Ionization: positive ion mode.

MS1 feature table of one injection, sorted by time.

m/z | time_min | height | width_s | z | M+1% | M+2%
130.962 | 13.62 | 6.1e0 | 6 | - | - | -
154.972 | 13.64 | 4.1e1 | 5 | - | - | -
184.989 | 13.65 | 7.8e1 | 10 | - | - | -
139.991 | 13.66 | 9.9e1 | 25 | - | - | -
140.999 | 13.66 | 5.4e1 | 3 | - | - | -
125.975 | 13.66 | 2.1e1 | 9 | - | - | -
113.017 | 13.67 | 4.6e1 | 16 | - | - | -
538.510 | 13.67 | 1.2e1 | 7 | - | - | -
166.992 | 13.67 | 9.1e0 | 4 | - | - | -
111.522 | 13.67 | 6.8e1 | 23 | - | - | -
101.010 | 13.67 | 1.0e1 | 10 | - | - | -
165.993 | 13.68 | 4.1e1 | 6 | - | - | -
633.442 | 13.68 | 1.1e1 | 5 | - | - | -
146.979 | 13.68 | 8.1e0 | 4 | - | - | -
117.963 | 13.69 | 1.2e1 | 4 | - | - | -
101.509 | 13.70 | 1.4e1 | 6 | - | - | -
108.019 | 13.70 | 1.2e1 | 9 | - | - | -
336.322 | 13.71 | 5.8e1 | 3 | - | - | -
550.532 | 13.71 | 1.4e1 | 5 | - | - | -
291.897 | 13.71 | 8.1e0 | 2 | - | - | -
139.992 | 13.72 | 1.1e2 | 16 | - | - | -
141.987 | 13.72 | 6.0e1 | 4 | - | - | -
377.329 | 13.72 | 1.8e1 | 4 | - | - | -
530.190 | 13.72 | 1.7e1 | 6 | - | - | -
101.963 | 13.72 | 7.1e0 | 3 | - | - | -
426.385 | 13.72 | 6.1e0 | 3 | - | - | -
376.331 | 13.73 | 3.9e1 | 3 | - | - | -
333.137 | 13.73 | 1.8e1 | 4 | - | - | -
376.318 | 13.76 | 3.3e1 | 3 | - | - | -
554.573 | 13.76 | 1.1e1 | 3 | - | - | -
182.965 | 13.78 | 9.7e1 | 11 | - | - | -
186.984 | 13.78 | 5.0e1 | 4 | - | - | -
512.399 | 13.78 | 3.6e1 | 3 | - | - | -
115.964 | 13.78 | 2.9e1 | 9 | - | - | -
158.968 | 13.78 | 2.5e1 | 5 | - | - | -
540.533 | 13.78 | 1.6e1 | 6 | - | - | -
178.989 | 13.78 | 1.5e1 | 3 | - | - | -
633.427 | 13.78 | 1.3e1 | 5 | - | - | -
538.544 | 13.78 | 1.2e1 | 5 | - | - | -
637.637 | 13.78 | 9.1e0 | 4 | - | - | -
141.000 | 13.78 | 4.6e1 | 4 | - | - | -
517.371 | 13.78 | 2.8e1 | 4 | - | - | -
137.963 | 13.78 | 1.6e1 | 4 | - | - | -
183.956 | 13.78 | 1.5e1 | 5 | - | - | -
110.973 | 13.78 | 8.7e0 | 6 | - | - | -
101.518 | 13.78 | 7.4e0 | 5 | - | - | -
624.611 | 13.78 | 6.1e0 | 6 | - | - | -
184.992 | 13.79 | 9.3e1 | 32 | - | - | -
143.964 | 13.79 | 6.6e1 | 17 | - | - | -
149.993 | 13.80 | 8.1e0 | 4 | - | - | -
112.518 | 13.81 | 3.9e1 | 20 | - | - | -
179.004 | 13.81 | 1.8e1 | 5 | - | - | -
128.961 | 13.82 | 1.3e1 | 3 | - | - | -
114.012 | 13.82 | 7.1e0 | 3 | - | - | -
101.072 | 13.83 | 2.7e1 | 8 | - | - | -
151.987 | 13.83 | 1.0e1 | 3 | - | - | -
636.671 | 13.83 | 8.1e0 | 4 | - | - | -
498.539 | 13.83 | 7.1e0 | 4 | - | - | -
487.371 | 13.83 | 1.6e1 | 9 | - | - | -
570.456 | 13.83 | 1.5e1 | 4 | - | - | -
433.235 | 13.84 | 6.1e0 | 5 | - | - | -
245.883 | 13.85 | 1.5e1 | 5 | - | - | -
124.963 | 13.85 | 8.1e0 | 7 | - | - | -
429.318 | 13.86 | 9.3e1 | 3 | - | - | -
144.987 | 13.86 | 2.0e1 | 4 | - | - | -
751.528 | 13.86 | 1.9e1 | 5 | - | - | -
747.426 | 13.86 | 1.3e1 | 4 | - | - | -
490.449 | 13.86 | 1.2e1 | 5 | - | - | -
114.013 | 13.87 | 8.7e0 | 4 | - | - | -
457.229 | 13.88 | 5.1e1 | 10 | - | - | -
143.961 | 13.89 | 6.5e1 | 6 | - | - | -
115.968 | 13.89 | 2.8e1 | 8 | - | - | -
158.970 | 13.89 | 2.9e1 | 4 | - | - | -
702.559 | 13.89 | 1.6e1 | 5 | - | - | -
153.953 | 13.89 | 6.4e0 | 5 | - | - | -
113.015 | 13.90 | 3.5e1 | 3 | - | - | -
101.506 | 13.90 | 1.4e1 | 5 | - | - | -
130.970 | 13.90 | 8.2e0 | 5 | - | - | -
182.968 | 13.91 | 1.1e2 | 20 | - | - | -
138.979 | 13.91 | 2.4e1 | 5 | - | - | -
101.075 | 13.91 | 2.4e1 | 9 | - | - | -
636.652 | 13.91 | 1.3e1 | 3 | - | - | -
380.350 | 13.91 | 6.1e0 | 5 | - | - | -
443.338 | 13.92 | 2.7e1 | 5 | - | - | -
518.484 | 13.92 | 1.1e1 | 4 | - | - | -
562.543 | 13.92 | 1.1e1 | 4 | - | - | -
108.023 | 13.92 | 1.0e1 | 6 | - | - | -
245.887 | 13.93 | 1.9e1 | 4 | - | - | -
663.452 | 13.93 | 1.5e1 | 4 | - | - | -
468.465 | 13.93 | 1.5e1 | 4 | - | - | -
100.017 | 13.94 | 1.5e1 | 5 | - | - | -
468.449 | 13.94 | 9.1e0 | 5 | - | - | -
158.965 | 13.94 | 1.9e1 | 4 | - | - | -
128.956 | 13.94 | 1.5e1 | 10 | - | - | -
624.628 | 13.94 | 1.1e1 | 3 | - | - | -
154.975 | 13.95 | 4.0e1 | 4 | - | - | -
101.071 | 13.95 | 2.5e1 | 6 | - | - | -
313.908 | 13.96 | 1.7e1 | 8 | - | - | -
548.528 | 13.96 | 1.3e1 | 5 | - | - | -
139.993 | 13.97 | 1.0e2 | 4 | - | - | -
110.020 | 13.97 | 3.5e1 | 15 | - | - | -
101.014 | 13.97 | 1.0e1 | 5 | - | - | -
113.014 | 13.98 | 3.6e1 | 4 | - | - | -
144.980 | 13.98 | 1.8e1 | 5 | - | - | -
702.590 | 13.98 | 1.7e1 | 5 | - | - | -
592.564 | 13.98 | 1.7e1 | 3 | - | - | -
604.585 | 13.98 | 1.4e1 | 4 | - | - | -
223.994 | 13.99 | 7.5e1 | 31 | - | - | -
100.509 | 13.99 | 7.3e1 | 46 | - | - | -
567.563 | 13.99 | 1.0e1 | 4 | - | - | -
137.966 | 13.99 | 3.6e1 | 8 | - | - | -
338.278 | 13.99 | 3.6e1 | 3 | - | - | -
143.966 | 14.00 | 7.0e1 | 11 | - | - | -
100.011 | 14.00 | 1.7e1 | 3 | - | - | -
156.984 | 14.00 | 1.3e1 | 6 | - | - | -
274.896 | 14.00 | 1.1e1 | 3 | - | - | -
644.619 | 14.00 | 8.1e0 | 5 | - | - | -
102.034 | 14.01 | 1.5e1 | 6 | - | - | -
111.519 | 14.02 | 6.4e1 | 6 | - | - | -
564.540 | 14.03 | 1.5e1 | 6 | - | - | -
102.513 | 14.03 | 5.6e0 | 4 | - | - | -
141.982 | 14.04 | 7.1e1 | 4 | - | - | -
141.001 | 14.05 | 5.3e1 | 7 | - | - | -
536.526 | 14.05 | 1.6e1 | 3 | - | - | -
113.019 | 14.06 | 3.6e1 | 7 | - | - | -
165.987 | 14.06 | 2.4e1 | 5 | - | - | -
536.176 | 14.06 | 2.1e1 | 4 | - | - | -
117.963 | 14.06 | 1.6e1 | 6 | - | - | -
128.961 | 14.06 | 1.1e1 | 5 | - | - | -
421.380 | 14.06 | 1.0e1 | 3 | - | - | -
476.426 | 14.07 | 1.6e1 | 6 | - | - | -
145.954 | 14.08 | 2.9e1 | 6 | - | - | -
113.959 | 14.08 | 1.6e1 | 3 | - | - | -
445.123 | 14.09 | 3.7e1 | 3 | - | - | -
575.405 | 14.09 | 1.9e1 | 4 | - | - | -
494.163 | 14.10 | 2.9e1 | 5 | - | - | -
300.980 | 14.10 | 2.8e1 | 5 | - | - | -
480.447 | 14.10 | 2.2e1 | 7 | - | - | -
245.226 | 14.10 | 2.1e1 | 4 | - | - | -
555.297 | 14.10 | 1.7e1 | 5 | - | - | -
487.365 | 14.10 | 3.0e1 | 8 | - | - | -
490.453 | 14.10 | 2.2e1 | 6 | - | - | -
100.009 | 14.10 | 1.6e1 | 7 | - | - | -
1023.401 | 14.10 | 1.2e1 | 5 | - | - | -
114.073 | 14.10 | 1.0e1 | 6 | - | - | -
101.070 | 14.11 | 3.6e1 | 6 | - | - | -
531.266 | 14.11 | 3.1e1 | 5 | - | - | -
452.406 | 14.12 | 4.5e1 | 5 | - | - | -
648.636 | 14.12 | 1.9e1 | 4 | - | - | -
634.645 | 14.12 | 1.6e1 | 5 | - | - | -
101.006 | 14.12 | 1.2e1 | 4 | - | - | -
483.443 | 14.12 | 1.1e1 | 3 | - | - | -
578.564 | 14.13 | 2.1e1 | 7 | - | - | -
101.503 | 14.13 | 9.1e0 | 4 | - | - | -
917.500 | 14.14 | 4.5e1 | 4 | - | - | -
115.959 | 14.14 | 1.5e1 | 3 | - | - | -
336.166 | 14.15 | 4.5e1 | 4 | - | - | -
333.158 | 14.15 | 4.4e1 | 4 | - | - | -
644.627 | 14.15 | 2.0e1 | 6 | - | - | -
337.150 | 14.16 | 8.9e1 | 6 | - | - | -
540.198 | 14.16 | 8.1e1 | 6 | - | - | -
438.386 | 14.16 | 3.4e1 | 3 | - | - | -
100.013 | 14.16 | 2.2e1 | 8 | - | - | -
680.146 | 14.16 | 1.4e1 | 5 | - | - | -
101.011 | 14.16 | 9.1e0 | 4 | - | - | -
542.194 | 14.16 | 4.8e1 | 10 | - | - | -
399.315 | 14.16 | 2.9e1 | 4 | - | - | -
570.454 | 14.16 | 2.6e1 | 3 | - | - | -
492.479 | 14.16 | 1.8e1 | 3 | - | - | -
592.571 | 14.17 | 2.5e1 | 3 | - | - | -
524.539 | 14.19 | 2.3e1 | 3 | - | - | -
111.522 | 14.20 | 5.2e1 | 6 | - | - | -
112.518 | 14.20 | 3.6e1 | 30 | - | - | -
270.605 | 14.20 | 3.2e1 | 5 | - | - | -
512.235 | 14.20 | 2.9e1 | 4 | - | - | -
243.892 | 14.20 | 2.7e1 | 4 | - | - | -
966.559 | 14.21 | 8.6e1 | 6 | - | - | -
511.235 | 14.21 | 4.8e1 | 6 | - | - | -
527.240 | 14.21 | 5.4e1 | 15 | - | - | -
518.474 | 14.21 | 1.8e1 | 5 | - | - | -
302.981 | 14.22 | 1.2e2 | 18 | - | - | -
270.102 | 14.22 | 9.7e1 | 4 | - | - | -
507.271 | 14.22 | 4.9e1 | 4 | - | - | -
540.198 | 14.23 | 8.9e1 | 10 | - | - | -
536.200 | 14.23 | 5.2e1 | 7 | - | - | -
304.974 | 14.23 | 5.0e1 | 8 | - | - | -
600.175 | 14.23 | 1.8e1 | 6 | - | - | -
537.195 | 14.24 | 8.9e1 | 13 | - | - | -
337.273 | 14.24 | 8.3e1 | 3 | - | - | -
141.961 | 14.24 | 3.3e1 | 6 | - | - | -
142.997 | 14.24 | 2.3e1 | 5 | - | - | -
117.965 | 14.24 | 1.0e1 | 5 | - | - | -
987.539 | 14.25 | 1.1e2 | 8 | - | - | -
300.978 | 14.25 | 3.0e1 | 5 | - | - | -
145.966 | 14.25 | 2.4e1 | 5 | - | - | -
624.199 | 14.25 | 2.2e1 | 4 | - | - | -
620.624 | 14.25 | 2.1e1 | 4 | - | - | -
609.164 | 14.25 | 1.6e1 | 2 | - | - | -
154.980 | 14.26 | 3.0e1 | 4 | - | - | -
608.611 | 14.26 | 1.5e1 | 4 | - | - | -
243.890 | 14.27 | 3.2e1 | 3 | - | - | -
223.993 | 14.27 | 7.4e1 | 6 | - | - | -
527.434 | 14.28 | 1.0e1 | 6 | - | - | -
988.542 | 14.29 | 5.5e1 | 6 | - | - | -
538.192 | 14.29 | 3.4e1 | 13 | - | - | -
355.287 | 14.29 | 3.2e1 | 5 | - | - | -
449.241 | 14.29 | 2.1e1 | 4 | - | - | -
1021.473 | 14.30 | 6.5e1 | 7 | - | - | -
617.429 | 14.30 | 6.1e1 | 5 | - | - | -
291.113 | 14.30 | 2.9e1 | 7 | - | - | -
144.985 | 14.30 | 1.9e1 | 7 | - | - | -
939.483 | 14.30 | 1.8e1 | 5 | - | - | -
567.590 | 14.30 | 1.2e1 | 4 | - | - | -
138.977 | 14.31 | 2.2e1 | 2 | - | - | -
633.415 | 14.32 | 9.4e1 | 5 | - | - | -
270.102 | 14.32 | 9.4e1 | 6 | - | - | -
600.432 | 14.32 | 7.2e1 | 4 | 1 | 32 | -
487.365 | 14.32 | 6.1e1 | 3 | - | - | -
527.244 | 14.32 | 5.5e1 | 4 | - | - | -
304.978 | 14.32 | 4.5e1 | 10 | - | - | -
536.518 | 14.32 | 2.8e1 | 4 | - | - | -
508.478 | 14.32 | 2.6e1 | 7 | - | - | -
540.192 | 14.32 | 7.7e1 | 9 | - | - | -
143.961 | 14.32 | 6.1e1 | 7 | - | - | -
113.015 | 14.32 | 3.4e1 | 6 | - | - | -
1043.423 | 14.32 | 1.8e1 | 5 | - | - | -
660.637 | 14.32 | 1.4e1 | 3 | - | - | -
184.988 | 14.33 | 7.9e1 | 4 | - | - | -
967.545 | 14.33 | 3.0e1 | 4 | - | - | -
300.984 | 14.33 | 3.0e1 | 6 | - | - | -
470.460 | 14.33 | 2.3e1 | 7 | - | - | -
101.508 | 14.33 | 1.8e1 | 11 | - | - | -
1022.486 | 14.34 | 3.5e1 | 5 | - | - | -
606.625 | 14.34 | 2.0e1 | 5 | - | - | -
538.688 | 14.34 | 1.3e1 | 4 | - | - | -
313.267 | 14.35 | 5.6e1 | 4 | - | - | -
271.099 | 14.35 | 4.8e1 | 6 | - | - | -
607.184 | 14.35 | 3.5e1 | 7 | - | - | -
291.610 | 14.35 | 2.8e1 | 5 | - | - | -
476.436 | 14.35 | 1.7e1 | 6 | - | - | -
433.238 | 14.35 | 1.5e1 | 4 | - | - | -
114.015 | 14.35 | 1.0e1 | 5 | - | - | -
443.343 | 14.36 | 6.9e1 | 7 | - | - | -
143.966 | 14.36 | 5.9e1 | 12 | - | - | -
456.472 | 14.36 | 2.0e1 | 3 | - | - | -
290.614 | 14.37 | 8.4e1 | 12 | - | - | -
154.974 | 14.37 | 3.0e1 | 5 | - | - | -
947.527 | 14.37 | 2.2e1 | 4 | - | - | -
518.467 | 14.38 | 2.1e1 | 4 | - | - | -
100.010 | 14.38 | 1.6e1 | 3 | - | - | -
493.452 | 14.38 | 1.5e1 | 5 | - | - | -
541.192 | 14.38 | 1.1e2 | 8 | - | - | -
101.072 | 14.38 | 3.4e1 | 11 | - | - | -
110.020 | 14.39 | 2.7e1 | 7 | - | - | -
338.278 | 14.39 | 1.7e1 | 3 | - | - | -
547.506 | 14.39 | 1.0e1 | 5 | - | - | -
113.969 | 14.40 | 1.6e1 | 3 | - | - | -
184.992 | 14.42 | 8.4e1 | 5 | - | - | -
223.995 | 14.42 | 5.8e1 | 2 | - | - | -
519.491 | 14.42 | 1.3e1 | 4 | - | - | -
652.667 | 14.42 | 1.0e1 | 3 | - | - | -
540.386 | 14.42 | 8.1e0 | 5 | - | - | -
578.204 | 14.43 | 8.3e1 | 4 | - | - | -
115.965 | 14.43 | 3.5e1 | 4 | - | - | -
454.428 | 14.43 | 2.7e1 | 7 | - | - | -
538.510 | 14.43 | 2.1e1 | 5 | - | - | -
506.254 | 14.43 | 1.1e2 | 8 | - | - | -
448.263 | 14.43 | 6.5e1 | 6 | - | - | -
620.622 | 14.43 | 2.7e1 | 3 | - | - | -
114.020 | 14.43 | 1.5e1 | 4 | - | - | -
464.424 | 14.44 | 1.3e1 | 5 | - | - | -
117.965 | 14.44 | 1.2e1 | 5 | - | - | -
635.631 | 14.44 | 1.1e1 | 4 | - | - | -
537.200 | 14.45 | 3.6e1 | 4 | - | - | -
450.408 | 14.45 | 1.3e1 | 3 | - | - | -
223.999 | 14.46 | 7.5e1 | 3 | - | - | -
141.990 | 14.46 | 4.0e1 | 4 | - | - | -
604.577 | 14.47 | 2.3e1 | 8 | - | - | -
256.917 | 14.47 | 1.1e1 | 5 | - | - | -
591.641 | 14.47 | 1.0e1 | 4 | - | - | -
270.100 | 14.48 | 5.1e1 | 5 | - | - | -
538.182 | 14.48 | 1.8e1 | 5 | - | - | -
623.640 | 14.48 | 1.3e1 | 6 | - | - | -
156.995 | 14.48 | 1.1e1 | 4 | - | - | -
579.565 | 14.49 | 2.0e1 | 5 | - | - | -
113.963 | 14.49 | 1.5e1 | 5 | - | - | -
113.019 | 14.49 | 3.7e1 | 7 | - | - | -
488.410 | 14.49 | 1.3e1 | 5 | - | - | -
368.182 | 14.49 | 1.0e1 | 4 | - | - | -
571.475 | 14.49 | 7.7e0 | 4 | - | - | -
510.500 | 14.50 | 3.3e1 | 7 | - | - | -
183.969 | 14.50 | 2.5e1 | 3 | - | - | -
137.967 | 14.50 | 2.3e1 | 3 | - | - | -
522.500 | 14.51 | 3.8e1 | 10 | - | - | -
110.017 | 14.51 | 2.7e1 | 7 | - | - | -
672.662 | 14.51 | 1.4e1 | 5 | - | - | -
693.633 | 14.51 | 9.1e0 | 6 | - | - | -
143.963 | 14.52 | 7.5e1 | 9 | - | - | -
504.458 | 14.52 | 2.6e1 | 5 | - | - | -
313.270 | 14.52 | 1.5e1 | 3 | - | - | -
600.560 | 14.53 | 1.5e1 | 5 | - | - | -
502.427 | 14.54 | 1.5e1 | 4 | - | - | -
540.209 | 14.55 | 2.4e1 | 3 | - | - | -
490.424 | 14.56 | 2.5e1 | 4 | - | - | -
165.990 | 14.56 | 1.9e1 | 3 | - | - | -
223.993 | 14.57 | 7.8e1 | 10 | - | - | -
662.640 | 14.57 | 2.3e1 | 4 | - | - | -
605.554 | 14.57 | 1.4e1 | 3 | - | - | -
597.630 | 14.57 | 1.2e1 | 6 | - | - | -
114.072 | 14.57 | 1.1e1 | 8 | - | - | -
587.560 | 14.57 | 7.1e0 | 4 | - | - | -
140.997 | 14.58 | 5.5e1 | 9 | - | - | -
100.016 | 14.58 | 2.5e1 | 3 | - | - | -
628.551 | 14.58 | 2.0e1 | 4 | - | - | -
523.494 | 14.58 | 1.3e1 | 4 | - | - | -
620.624 | 14.59 | 3.3e1 | 9 | - | - | -
112.118 | 14.59 | 7.1e0 | 4 | - | - | -
182.969 | 14.60 | 9.9e1 | 21 | - | - | -
618.612 | 14.60 | 3.6e1 | 3 | - | - | -
576.551 | 14.60 | 3.3e1 | 5 | - | - | -
685.140 | 14.60 | 1.1e1 | 5 | - | - | -
184.991 | 14.60 | 9.4e1 | 13 | - | - | -
518.491 | 14.60 | 3.1e1 | 4 | - | - | -
245.883 | 14.60 | 2.2e1 | 6 | - | - | -
101.013 | 14.60 | 1.1e1 | 6 | - | - | -
482.471 | 14.61 | 4.2e1 | 4 | - | - | -
547.507 | 14.61 | 2.0e1 | 5 | - | - | -
157.006 | 14.61 | 1.0e1 | 4 | - | - | -
532.493 | 14.64 | 3.8e1 | 4 | - | - | -
355.282 | 14.64 | 1.7e1 | 4 | - | - | -
520.488 | 14.65 | 4.7e1 | 8 | 1 | 42 | -
606.595 | 14.65 | 2.7e1 | 4 | - | - | -
115.964 | 14.65 | 2.6e1 | 5 | - | - | -
154.976 | 14.65 | 1.8e1 | 6 | - | - | -
101.506 | 14.65 | 1.2e1 | 4 | - | - | -
538.539 | 14.65 | 3.6e1 | 8 | - | - | -
608.634 | 14.65 | 3.1e1 | 6 | - | - | -
137.963 | 14.66 | 2.4e1 | 6 | - | - | -
143.965 | 14.67 | 7.3e1 | 6 | - | - | -
506.242 | 14.67 | 2.5e1 | 5 | - | - | -
603.566 | 14.67 | 1.7e1 | 4 | - | - | -
113.964 | 14.67 | 1.5e1 | 4 | - | - | -
223.996 | 14.68 | 8.1e1 | 9 | - | - | -
560.531 | 14.68 | 3.3e1 | 5 | - | - | -
245.887 | 14.68 | 2.7e1 | 3 | - | - | -
113.018 | 14.69 | 3.7e1 | 8 | - | - | -
678.672 | 14.69 | 2.0e1 | 5 | - | - | -
566.567 | 14.70 | 4.3e1 | 9 | - | - | -
660.636 | 14.71 | 2.0e1 | 5 | - | - | -
583.614 | 14.71 | 1.4e1 | 4 | - | - | -
481.458 | 14.71 | 1.4e1 | 3 | - | - | -
140.998 | 14.71 | 6.4e1 | 8 | - | - | -
579.573 | 14.71 | 2.6e1 | 3 | - | - | -
672.640 | 14.71 | 2.3e1 | 3 | - | - | -
447.253 | 14.71 | 1.9e1 | 4 | - | - | -
464.439 | 14.72 | 2.1e1 | 6 | - | - | -
490.412 | 14.72 | 1.7e1 | 6 | - | - | -
508.489 | 14.73 | 5.5e1 | 4 | - | - | -
594.598 | 14.73 | 3.7e1 | 8 | - | - | -
110.021 | 14.73 | 2.1e1 | 4 | - | - | -
101.007 | 14.73 | 1.0e1 | 6 | - | - | -
618.605 | 14.74 | 3.3e1 | 7 | - | - | -
549.541 | 14.74 | 2.4e1 | 6 | - | - | -
302.916 | 14.74 | 9.4e0 | 4 | - | - | -
552.544 | 14.75 | 5.8e1 | 7 | - | - | -
524.518 | 14.75 | 5.8e1 | 10 | - | - | -
492.449 | 14.75 | 3.7e1 | 6 | - | - | -
144.991 | 14.75 | 2.9e1 | 5 | - | - | -
179.000 | 14.75 | 1.0e1 | 5 | - | - | -
223.993 | 14.76 | 8.0e1 | 2 | - | - | -
559.483 | 14.76 | 1.5e1 | 4 | - | - | -
117.958 | 14.76 | 1.3e1 | 3 | - | - | -
243.891 | 14.76 | 5.4e1 | 8 | - | - | -
137.971 | 14.76 | 2.0e1 | 5 | - | - | -
256.910 | 14.76 | 1.4e1 | 6 | - | - | -
536.510 | 14.77 | 6.5e1 | 2 | - | - | -
546.501 | 14.77 | 4.2e1 | 4 | - | - | -
101.071 | 14.77 | 3.3e1 | 9 | - | - | -
146.981 | 14.77 | 1.1e1 | 3 | - | - | -
282.898 | 14.77 | 7.1e0 | 5 | - | - | -
494.481 | 14.78 | 6.0e1 | 3 | - | - | -
541.526 | 14.78 | 1.6e1 | 5 | - | - | -
581.589 | 14.79 | 2.3e1 | 4 | - | - | -
714.734 | 14.79 | 1.0e1 | 4 | - | - | -
184.991 | 14.80 | 1.1e2 | 8 | - | - | -
518.486 | 14.80 | 3.4e1 | 5 | - | - | -
570.539 | 14.80 | 2.8e1 | 3 | - | - | -
487.378 | 14.80 | 1.8e1 | 4 | - | - | -
354.342 | 14.81 | 3.0e1 | 4 | - | - | -
642.610 | 14.81 | 2.3e1 | 4 | - | - | -
480.461 | 14.82 | 3.9e1 | 6 | - | - | -
656.619 | 14.82 | 3.0e1 | 5 | - | - | -
454.437 | 14.82 | 2.9e1 | 5 | - | - | -
633.613 | 14.82 | 2.2e1 | 5 | - | - | -
154.971 | 14.82 | 2.1e1 | 5 | - | - | -
101.010 | 14.83 | 2.2e1 | 7 | - | - | -
182.969 | 14.84 | 1.1e2 | 10 | - | - | -
553.548 | 14.84 | 2.7e1 | 7 | - | - | -
664.654 | 14.84 | 2.5e1 | 6 | - | - | -
640.653 | 14.84 | 1.5e1 | 5 | - | - | -
